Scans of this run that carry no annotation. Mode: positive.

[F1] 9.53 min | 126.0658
125.086;100.00
126.036;1.89
126.066;50.15
126.091;13.46

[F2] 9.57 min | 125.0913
124.086;100.00
124.135;0.58
125.088;24.17

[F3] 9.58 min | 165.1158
123.088;30.24
124.085;100.00
125.071;33.33
148.090;58.03

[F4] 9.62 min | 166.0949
108.999;4.04
124.088;20.59
125.067;3.16
125.090;2.34
136.951;3.39
140.975;5.15
166.097;100.00

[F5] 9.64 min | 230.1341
90.978;19.91
148.086;20.84
172.050;5.09
190.902;22.22
191.160;6.95
202.899;30.57
212.930;24.54
213.946;9.26
227.084;26.39
230.136;100.00

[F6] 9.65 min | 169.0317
82.024;23.18
110.916;14.64
151.010;75.62
152.010;100.00

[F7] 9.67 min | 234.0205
86.096;45.16
96.043;66.13
127.048;93.55
147.013;59.68
148.008;51.61
168.034;75.81
190.034;100.00
218.059;79.03

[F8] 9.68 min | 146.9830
104.047;30.86
105.049;18.69
119.971;21.73
123.962;100.00
130.030;27.82
133.962;21.30

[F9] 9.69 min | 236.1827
86.097;89.16
152.006;52.52
190.015;28.04
191.013;100.00

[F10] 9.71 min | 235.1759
86.095;22.88
152.079;12.42
166.070;9.59
169.033;4.14
169.064;3.70
176.075;9.15
187.040;10.46
190.013;10.02
207.146;8.28
235.179;100.00

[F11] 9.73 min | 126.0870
84.054;100.00

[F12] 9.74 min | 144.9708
103.049;9.73
103.956;15.61
104.045;25.56
121.966;100.00
122.843;4.07
123.966;10.86
131.966;15.61

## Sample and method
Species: Homo sapiens
Instrument: maXis
Study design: Skin swabs from people with psoriasis and healthy volunteers were sampled at several body sites (leg, arm, back, hand) to map skin molecules. The design compares psoriasis with healthy skin and includes swab blanks, buffer blanks and QC mixes.
Preparation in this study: Skin swabs extracted and analysed by untargeted LC-MS/MS on a maXis QTOF instrument.
Material: skin swab
Clinical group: healthy
Dataset: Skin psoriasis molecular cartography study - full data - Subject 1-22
